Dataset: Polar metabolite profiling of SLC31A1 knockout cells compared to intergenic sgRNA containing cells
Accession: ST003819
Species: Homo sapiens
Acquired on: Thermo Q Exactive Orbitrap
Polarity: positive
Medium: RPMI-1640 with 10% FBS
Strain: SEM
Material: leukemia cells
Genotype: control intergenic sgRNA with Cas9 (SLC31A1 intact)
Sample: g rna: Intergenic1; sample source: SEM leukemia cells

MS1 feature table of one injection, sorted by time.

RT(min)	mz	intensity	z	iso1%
7.62	213.094	3.5e5	-	-
7.62	192.117	2.6e5	-	-
7.62	121.065	1.9e5	-	-
7.62	219.174	1.1e5	-	-
7.64	173.081	7.0e5	-	-
7.64	124.085	4.6e5	-	-
7.64	344.133	3.7e5	-	-
7.64	194.113	2.7e5	-	-
7.64	155.071	2.5e5	-	-
7.64	91.054	1.7e5	-	-
7.64	430.239	1.6e5	-	-
7.64	137.060	1.3e5	-	-
7.64	98.078	1.3e5	-	-
7.64	326.123	1.2e5	-	-
7.64	215.111	1.1e5	-	-
7.66	144.096	7.9e5	-	-
7.66	129.092	4.1e5	-	-
7.66	118.065	3.7e5	-	-
7.66	233.135	3.4e5	-	-
7.66	223.108	2.0e5	-	-
7.66	150.998	1.7e5	-	-
7.66	212.175	1.6e5	-	-
7.66	182.073	1.4e5	-	-
7.66	164.070	1.1e5	-	-
7.66	343.233	1.0e5	-	-
7.68	228.196	5.0e5	-	-
7.68	127.050	3.1e5	-	-
7.68	229.154	2.7e5	-	-
7.68	160.097	2.5e5	-	-
7.68	124.047	2.0e5	-	-
7.68	99.055	2.0e5	-	-
7.68	178.050	1.9e5	-	-
7.68	228.086	1.3e5	-	-
7.68	254.971	1.2e5	-	-
7.68	183.078	1.1e5	-	-
7.70	189.077	3.6e5	-	-
7.70	170.081	2.4e5	-	-
7.70	150.076	2.4e5	-	-
7.70	126.103	1.3e5	-	-
7.70	533.982	1.2e5	-	-
7.70	379.049	1.2e5	-	-
7.70	331.002	1.1e5	-	-
7.72	141.066	7.2e5	-	-
7.72	146.081	4.6e5	-	-
7.72	193.061	3.1e5	-	-
7.72	465.156	2.2e5	-	-
7.72	814.930	1.9e5	-	-
7.72	347.097	1.8e5	-	-
7.72	112.087	1.7e5	-	-
7.72	280.038	1.4e5	-	-
7.72	127.087	1.3e5	-	-
7.72	126.066	1.2e5	-	-
7.72	394.188	1.1e5	-	-
7.72	139.119	1.1e5	-	-
7.72	786.596	1.1e5	-	-
7.72	218.079	1.0e5	-	-
7.74	124.063	4.0e5	-	-
7.74	256.045	2.0e5	-	-
7.74	136.062	1.6e5	-	-
7.74	225.087	1.4e5	-	-
7.74	133.061	1.2e5	-	-
7.74	86.096	1.2e5	-	-
7.74	103.039	1.1e5	-	-
7.76	125.071	6.4e5	-	-
7.76	190.084	4.7e5	-	-
7.76	155.081	3.6e5	-	-
7.76	168.138	2.5e5	-	-
7.76	400.174	2.1e5	-	-
7.76	212.081	1.8e5	-	-
7.76	172.073	1.8e5	-	-
7.76	121.028	1.7e5	-	-
7.76	188.092	1.6e5	-	-
7.77	274.055	4.1e5	-	-
7.77	312.011	1.7e5	-	-
7.77	377.118	1.6e5	-	-
7.77	393.113	1.4e5	-	-
7.77	115.050	1.3e5	-	-
7.77	405.199	1.1e5	-	-
7.79	296.037	3.7e5	-	-
7.79	267.064	3.2e5	-	-
7.79	161.092	2.7e5	-	-
7.79	243.097	2.1e5	-	-
7.79	249.054	1.4e5	-	-
7.79	338.044	1.2e5	-	-
7.81	123.040	4.9e5	-	-
7.81	294.081	3.1e5	-	-
7.81	285.108	2.1e5	-	-
7.81	220.133	1.6e5	-	-
7.81	315.011	1.4e5	-	-
7.81	119.081	1.3e5	-	-
7.81	291.082	1.3e5	-	-
7.81	212.112	1.1e5	-	-
7.83	201.039	3.4e5	-	-
7.83	295.057	2.4e5	-	-
7.83	201.051	2.0e5	-	-
7.83	138.076	1.7e5	-	-
7.83	162.119	1.7e5	-	-
7.83	174.040	1.3e5	-	-
7.83	358.196	1.1e5	-	-
7.83	200.103	1.1e5	-	-
7.83	72.044	1.1e5	-	-
7.85	261.108	6.0e5	-	-
7.85	630.047	2.7e5	-	-
7.85	231.061	1.5e5	-	-
7.85	310.049	1.3e5	-	-
7.87	142.134	3.3e5	-	-
7.87	299.037	2.0e5	-	-
7.87	145.061	1.8e5	-	-
7.87	268.081	1.7e5	-	-
7.87	252.108	1.2e5	-	-
7.87	257.027	1.1e5	-	-
7.89	221.113	5.2e5	-	-
7.89	160.133	2.0e5	-	-
7.89	228.047	1.5e5	-	-
7.89	267.119	1.4e5	-	-
7.89	264.097	1.3e5	-	-
7.91	156.075	1.2e5	-	-
7.91	177.066	1.0e5	-	-
7.93	205.028	2.2e5	-	-
7.93	278.086	1.6e5	-	-
7.95	274.103	8.4e5	1	15
7.95	144.102	4.5e5	-	-
7.95	165.066	4.3e5	-	-
7.95	230.113	2.8e5	-	-
7.95	255.097	1.3e5	-	-
7.97	242.063	6.6e5	1	9
7.97	134.081	2.1e5	-	-
7.97	261.058	1.7e5	-	-
7.97	254.065	1.1e5	-	-
7.99	135.076	2.9e5	-	-
7.99	251.988	1.8e5	-	-
7.99	277.040	1.7e5	-	-
7.99	293.063	1.7e5	-	-
7.99	449.038	1.2e5	-	-
7.99	318.079	1.1e5	-	-
8.01	194.118	6.2e5	-	-
8.01	229.082	5.1e5	-	-
8.01	261.121	3.9e5	-	-
8.01	235.080	2.7e5	-	-
8.01	205.082	2.7e5	-	-
8.01	193.095	1.2e5	-	-
8.01	951.153	1.2e5	-	-
8.03	250.051	8.8e5	-	-
8.03	252.048	1.1e5	-	-
8.05	236.014	8.4e5	-	-
8.05	215.052	7.7e5	-	-
8.05	273.108	3.2e5	-	-
8.05	147.022	2.5e5	-	-
8.05	156.102	2.1e5	-	-
8.05	274.187	1.8e5	-	-
8.05	129.139	1.8e5	-	-
8.05	270.097	1.3e5	-	-
8.05	177.087	1.3e5	-	-
8.07	146.165	7.3e5	-	-
8.07	245.113	4.5e5	-	-
8.07	203.052	1.9e5	-	-
8.07	596.216	1.3e5	-	-
8.07	129.102	1.2e5	-	-
8.07	217.028	1.2e5	-	-
8.08	810.131	3.7e5	1	31
8.08	136.062	2.4e5	-	-
8.08	288.107	2.4e5	-	-
8.08	112.076	1.9e5	-	-
8.08	296.072	1.5e5	-	-
8.10	213.123	5.0e5	-	-
8.10	188.053	5.0e5	-	-
8.10	198.089	1.7e5	-	-
8.10	202.082	1.6e5	-	-
8.12	315.070	2.1e5	-	-
8.12	391.086	1.4e5	-	-
8.14	168.077	7.0e5	-	-
8.14	148.097	4.0e5	-	-
8.14	164.067	3.8e5	-	-
8.16	151.029	4.1e5	-	-
8.16	275.074	2.5e5	-	-
8.16	130.086	2.5e5	-	-
8.16	289.107	1.2e5	-	-
8.18	186.087	1.1e5	-	-
8.18	342.202	1.0e5	-	-
8.20	105.074	3.1e5	-	-
8.20	263.066	2.4e5	-	-
8.20	382.069	2.0e5	-	-
8.20	307.039	1.7e5	-	-
8.20	188.035	1.2e5	-	-
8.22	950.820	2.2e5	-	-
8.22	164.092	2.0e5	-	-
8.22	174.063	1.9e5	-	-
8.22	257.065	1.2e5	-	-
8.22	167.052	1.2e5	-	-
8.22	301.053	1.2e5	-	-
8.22	192.131	1.1e5	-	-
8.24	141.066	8.5e5	-	-
8.24	244.129	4.4e5	-	-
8.24	209.003	3.7e5	-	-
8.24	279.118	2.5e5	-	-
8.24	181.058	1.6e5	-	-
8.24	74.023	1.6e5	-	-
8.24	368.971	1.4e5	-	-
8.24	351.027	1.3e5	-	-
8.24	256.092	1.2e5	-	-
